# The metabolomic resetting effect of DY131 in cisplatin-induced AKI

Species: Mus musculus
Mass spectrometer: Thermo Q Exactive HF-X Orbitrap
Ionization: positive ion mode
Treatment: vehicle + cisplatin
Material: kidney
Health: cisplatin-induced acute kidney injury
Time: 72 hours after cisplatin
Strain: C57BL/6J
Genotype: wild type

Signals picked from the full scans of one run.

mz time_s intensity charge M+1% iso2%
127.1 156 6.3e4 - - -
202.1 156 4.7e4 - - -
183.1 156 3.8e4 - - -
368.4 157 3.5e5 - - -
95.1 157 2.8e5 - - -
208.2 157 2.6e5 - - -
283.1 157 2.2e5 - - -
557.3 157 1.6e5 1 46 -
290.1 157 1.3e5 - - -
160.1 157 1.1e5 - - -
310.2 157 7.1e4 - - -
539.3 157 6.3e4 - - -
866.6 158 2.2e5 1 70 -
337.3 158 1.4e5 - - -
864.6 159 3.5e5 1 62 -
366.3 159 2.2e5 1 32 -
342.3 159 1.7e5 - - -
90.0 160 1.3e5 - - -
74.1 161 2.0e5 - - -
339.3 161 1.5e5 - - -
340.3 161 1.3e5 - - -
89.1 161 9.4e4 - - -
508.3 162 1.5e5 - - -
390.3 162 1.2e5 - - -
634.5 162 9.9e4 - - -
860.6 163 2.6e5 - - -
361.3 163 1.4e5 - - -
484.3 163 2.4e5 - - -
609.5 163 1.1e5 - - -
139.1 164 2.6e5 - - -
256.3 164 2.3e5 - - -
239.1 172 1.6e5 - - -
603.5 173 1.5e5 - - -
199.0 176 2.6e5 - - -
208.2 176 2.5e5 - - -
86.1 176 2.2e5 - - -
384.1 176 8.7e4 - - -
690.5 177 2.0e5 - - -
832.6 177 1.9e5 - - -
140.1 177 1.6e5 - - -
